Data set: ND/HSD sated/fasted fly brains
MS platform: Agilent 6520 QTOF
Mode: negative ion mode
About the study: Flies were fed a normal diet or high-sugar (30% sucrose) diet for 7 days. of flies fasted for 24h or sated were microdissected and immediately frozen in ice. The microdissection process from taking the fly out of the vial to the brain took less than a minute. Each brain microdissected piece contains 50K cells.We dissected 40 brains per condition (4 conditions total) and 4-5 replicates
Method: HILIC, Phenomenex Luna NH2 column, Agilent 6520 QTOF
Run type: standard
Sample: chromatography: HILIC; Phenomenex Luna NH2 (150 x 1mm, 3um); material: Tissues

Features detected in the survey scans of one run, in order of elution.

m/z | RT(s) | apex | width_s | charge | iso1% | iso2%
518.851 | 1623 | 7.9e2 | 16 | - | - | -
390.963 | 1623 | 5.6e2 | 6 | - | - | -
330.905 | 1624 | 7.1e2 | 10 | - | - | -
275.880 | 1625 | 1.1e3 | 74 | - | - | -
296.884 | 1625 | 6.3e2 | 20 | - | - | -
552.817 | 1626 | 1.3e3 | 8 | - | - | -
236.918 | 1626 | 5.3e2 | 22 | - | - | -
193.058 | 1627 | 6.7e2 | 17 | - | - | -
318.511 | 1627 | 6.4e2 | 8 | - | - | -
408.833 | 1627 | 5.7e2 | 15 | - | - | -
253.020 | 1628 | 1.4e3 | 118 | - | - | -
168.963 | 1628 | 8.7e2 | 61 | - | - | -
295.892 | 1628 | 8.7e2 | 14 | - | - | -
207.000 | 1629 | 1.2e3 | 10 | - | - | -
416.873 | 1629 | 7.7e2 | 36 | - | - | -
612.784 | 1629 | 7.3e2 | 72 | - | - | -
551.782 | 1629 | 6.5e2 | 11 | - | - | -
272.880 | 1630 | 1.1e3 | 12 | - | - | -
350.980 | 1630 | 8.6e2 | 11 | - | - | -
315.253 | 1630 | 8.1e2 | 8 | - | - | -
629.747 | 1630 | 6.3e2 | 18 | - | - | -
330.996 | 1630 | 6.0e2 | 11 | - | - | -
216.911 | 1630 | 5.0e2 | 11 | - | - | -
413.872 | 1631 | 8.3e2 | 20 | - | - | -
200.002 | 1631 | 7.6e2 | 14 | - | - | -
260.919 | 1631 | 6.4e2 | 66 | - | - | -
432.268 | 1631 | 5.2e2 | 13 | - | - | -
174.060 | 1632 | 1.3e3 | 20 | - | - | -
272.883 | 1632 | 1.1e3 | 27 | - | - | -
330.847 | 1632 | 9.0e2 | 58 | - | - | -
215.023 | 1632 | 5.7e2 | 7 | - | - | -
444.860 | 1633 | 7.5e2 | 16 | - | - | -
348.863 | 1633 | 7.2e2 | 10 | - | - | -
197.904 | 1633 | 5.4e2 | 28 | - | - | -
293.174 | 1634 | 1.1e3 | 23 | - | - | -
271.881 | 1634 | 6.7e2 | 23 | - | - | -
194.935 | 1635 | 1.1e3 | 7 | - | - | -
390.966 | 1635 | 5.8e2 | 35 | - | - | -
315.256 | 1635 | 5.8e2 | 5 | - | - | -
215.915 | 1636 | 6.6e2 | 13 | - | - | -
415.875 | 1636 | 6.0e2 | 9 | - | - | -
268.902 | 1637 | 8.6e2 | 20 | - | - | -
533.805 | 1637 | 6.1e2 | 9 | - | - | -
194.974 | 1637 | 5.8e2 | 10 | - | - | -
997.014 | 1637 | 5.3e2 | 40 | - | - | -
271.156 | 1637 | 5.2e2 | 14 | - | - | -
312.986 | 1638 | 1.3e3 | 44 | - | - | -
171.139 | 1638 | 7.6e2 | 22 | - | - | -
150.938 | 1639 | 1.3e3 | 16 | - | - | -
416.270 | 1639 | 9.9e2 | 27 | - | - | -
380.975 | 1639 | 8.5e2 | 32 | - | - | -
290.908 | 1639 | 8.5e2 | 23 | - | - | -
521.983 | 1639 | 7.2e2 | 53 | - | - | -
551.768 | 1639 | 7.1e2 | 9 | - | - | -
345.009 | 1639 | 6.6e2 | 14 | - | - | -
196.992 | 1639 | 6.0e2 | 4 | - | - | -
117.000 | 1639 | 5.7e2 | 20 | - | - | -
167.024 | 1639 | 5.5e2 | 19 | - | - | -
312.982 | 1640 | 1.0e3 | 7 | - | - | -
461.305 | 1640 | 8.1e2 | 25 | - | - | -
606.000 | 1640 | 5.1e2 | 8 | - | - | -
330.986 | 1641 | 1.1e3 | 52 | - | - | -
168.963 | 1641 | 8.1e2 | 32 | - | - | -
444.971 | 1641 | 7.6e2 | 19 | - | - | -
171.135 | 1641 | 7.6e2 | 11 | - | - | -
314.898 | 1641 | 5.4e2 | 8 | - | - | -
394.975 | 1641 | 5.3e2 | 23 | - | - | -
432.260 | 1641 | 5.0e2 | 17 | - | - | -
494.963 | 1642 | 5.9e2 | 24 | - | - | -
280.984 | 1642 | 5.8e2 | 24 | - | - | -
193.052 | 1643 | 8.1e2 | 9 | - | - | -
120.037 | 1643 | 7.5e2 | 29 | - | - | -
199.172 | 1643 | 6.2e2 | 20 | - | - | -
293.046 | 1644 | 5.3e2 | 10 | - | - | -
552.814 | 1645 | 1.1e3 | 10 | - | - | -
268.899 | 1646 | 1.1e3 | 14 | - | - | -
265.148 | 1646 | 9.4e2 | 9 | - | - | -
346.877 | 1646 | 8.5e2 | 21 | - | - | -
415.869 | 1646 | 6.6e2 | 30 | - | - | -
315.255 | 1646 | 6.0e2 | 8 | - | - | -
279.233 | 1646 | 5.4e2 | 11 | - | - | -
367.891 | 1646 | 5.2e2 | 13 | - | - | -
457.832 | 1647 | 7.8e2 | 72 | - | - | -
226.011 | 1647 | 6.9e2 | 5 | - | - | -
215.011 | 1647 | 6.5e2 | 9 | - | - | -
227.202 | 1649 | 1.1e3 | 23 | - | - | -
155.060 | 1649 | 1.1e3 | 83 | - | - | -
325.015 | 1649 | 6.7e2 | 16 | - | - | -
350.109 | 1649 | 5.4e2 | 45 | - | - | -
209.934 | 1650 | 1.3e3 | 78 | - | - | -
285.097 | 1650 | 1.2e3 | 38 | - | - | -
233.061 | 1650 | 1.1e3 | 11 | - | - | -
59.015 | 1650 | 9.7e2 | 44 | - | - | -
253.219 | 1650 | 9.5e2 | 9 | - | - | -
194.934 | 1650 | 8.8e2 | 8 | - | - | -
175.956 | 1650 | 6.6e2 | 13 | - | - | -
536.811 | 1651 | 9.3e2 | 12 | - | - | -
249.973 | 1651 | 8.4e2 | 26 | - | - | -
311.169 | 1652 | 1.0e3 | 8 | - | - | -
285.101 | 1652 | 9.4e2 | 21 | - | - | -
551.769 | 1652 | 7.2e2 | 6 | - | - | -
373.864 | 1652 | 7.1e2 | 22 | - | - | -
706.993 | 1652 | 5.3e2 | 10 | - | - | -
629.750 | 1652 | 5.0e2 | 14 | - | - | -
150.936 | 1653 | 1.4e3 | 16 | - | - | -
432.833 | 1653 | 1.3e3 | 45 | - | - | -
174.058 | 1653 | 1.3e3 | 33 | - | - | -
171.139 | 1653 | 1.2e3 | 12 | - | - | -
325.183 | 1653 | 1.1e3 | 11 | - | - | -
413.827 | 1653 | 1.1e3 | 22 | - | - | -
444.864 | 1653 | 7.9e2 | 73 | - | - | -
117.001 | 1653 | 6.9e2 | 43 | - | - | -
585.323 | 1653 | 6.7e2 | 9 | - | - | -
115.075 | 1653 | 6.3e2 | 13 | - | - | -
430.970 | 1653 | 5.1e2 | 23 | - | - | -
227.111 | 1654 | 6.8e2 | 10 | - | - | -
330.907 | 1654 | 6.4e2 | 7 | - | - | -
339.199 | 1654 | 5.3e2 | 11 | - | - | -
259.924 | 1655 | 7.0e2 | 18 | - | - | -
367.885 | 1655 | 6.5e2 | 28 | - | - | -
195.041 | 1655 | 6.4e2 | 7 | - | - | -
458.825 | 1655 | 6.3e2 | 22 | - | - | -
226.010 | 1655 | 6.0e2 | 25 | - | - | -
480.969 | 1655 | 5.5e2 | 29 | - | - | -
330.848 | 1656 | 9.6e2 | 24 | - | - | -
508.809 | 1656 | 5.4e2 | 15 | - | - | -
304.170 | 1656 | 5.3e2 | 12 | - | - | -
1015.985 | 1656 | 5.1e2 | 19 | - | - | -
269.248 | 1657 | 6.1e2 | 16 | - | - | -
193.054 | 1658 | 8.5e2 | 74 | - | - | -
211.927 | 1658 | 7.1e2 | 10 | - | - | -
268.154 | 1658 | 6.0e2 | 22 | - | - | -
271.157 | 1658 | 5.3e2 | 5 | - | - | -
209.069 | 1659 | 9.0e2 | 36 | - | - | -
330.992 | 1659 | 8.5e2 | 9 | - | - | -
416.268 | 1659 | 8.0e2 | 30 | - | - | -
275.105 | 1659 | 6.2e2 | 9 | - | - | -
289.909 | 1660 | 1.1e3 | 68 | - | - | -
194.936 | 1660 | 1.1e3 | 11 | - | - | -
276.877 | 1660 | 8.5e2 | 14 | - | - | -
293.046 | 1660 | 5.2e2 | 8 | - | - | -
416.870 | 1661 | 5.8e2 | 14 | - | - | -
213.012 | 1661 | 5.7e2 | 15 | - | - | -
444.975 | 1661 | 5.3e2 | 22 | - | - | -
348.868 | 1662 | 5.5e2 | 18 | - | - | -
290.908 | 1663 | 8.3e2 | 18 | - | - | -
536.806 | 1664 | 8.3e2 | 48 | - | - | -
518.845 | 1664 | 7.0e2 | 11 | - | - | -
440.870 | 1664 | 5.7e2 | 25 | - | - | -
177.041 | 1665 | 1.1e3 | 39 | - | - | -
552.810 | 1665 | 8.7e2 | 19 | - | - | -
368.886 | 1665 | 6.1e2 | 10 | - | - | -
235.921 | 1665 | 5.6e2 | 13 | - | - | -
365.888 | 1666 | 1.4e3 | 99 | - | - | -
293.179 | 1666 | 9.4e2 | 14 | - | - | -
465.303 | 1666 | 7.5e2 | 21 | - | - | -
807.993 | 1666 | 6.3e2 | 25 | - | - | -
458.831 | 1666 | 6.0e2 | 32 | - | - | -
215.016 | 1667 | 5.8e2 | 18 | - | - | -
551.769 | 1667 | 5.5e2 | 19 | - | - | -
233.059 | 1668 | 9.9e2 | 5 | - | - | -
271.879 | 1668 | 5.6e2 | 7 | - | - | -
199.170 | 1669 | 6.9e2 | 53 | - | - | -
367.888 | 1669 | 6.6e2 | 48 | - | - | -
247.042 | 1670 | 1.3e3 | 41 | - | - | -
553.816 | 1670 | 6.7e2 | 9 | - | - | -
508.811 | 1671 | 6.3e2 | 22 | - | - | -
271.155 | 1671 | 5.9e2 | 15 | - | - | -
628.751 | 1672 | 5.4e2 | 8 | - | - | -
275.881 | 1673 | 8.0e2 | 38 | - | - | -
168.962 | 1673 | 7.8e2 | 35 | - | - | -
339.031 | 1673 | 6.3e2 | 5 | - | - | -
275.109 | 1673 | 6.0e2 | 24 | - | - | -
235.925 | 1674 | 5.8e2 | 8 | - | - | -
295.889 | 1675 | 6.7e2 | 36 | - | - | -
268.901 | 1676 | 9.7e2 | 77 | - | - | -
259.920 | 1676 | 7.3e2 | 20 | - | - | -
457.828 | 1676 | 6.4e2 | 9 | - | - | -
605.996 | 1676 | 5.5e2 | 15 | - | - | -
193.056 | 1677 | 1.2e3 | 18 | - | - | -
413.826 | 1678 | 1.1e3 | 43 | - | - | -
225.508 | 1678 | 7.8e2 | 8 | - | - | -
192.070 | 1678 | 6.9e2 | 67 | - | - | -
435.080 | 1678 | 6.8e2 | 13 | - | - | -
520.844 | 1678 | 5.9e2 | 30 | - | - | -
272.881 | 1679 | 9.4e2 | 49 | - | - | -
518.845 | 1679 | 5.3e2 | 6 | - | - | -
374.855 | 1680 | 6.4e2 | 8 | - | - | -
451.306 | 1680 | 5.8e2 | 19 | - | - | -
628.743 | 1681 | 6.2e2 | 57 | - | - | -
192.071 | 1681 | 5.5e2 | 11 | - | - | -
141.017 | 1682 | 7.5e2 | 14 | - | - | -
227.203 | 1682 | 5.6e2 | 16 | - | - | -
132.996 | 1682 | 5.5e2 | 11 | - | - | -
268.159 | 1682 | 5.4e2 | 13 | - | - | -
171.138 | 1683 | 1.1e3 | 56 | - | - | -
120.039 | 1684 | 1.0e3 | 9 | - | - | -
325.019 | 1684 | 8.0e2 | 33 | - | - | -
794.012 | 1684 | 5.9e2 | 8 | - | - | -
390.962 | 1685 | 5.8e2 | 36 | - | - | -
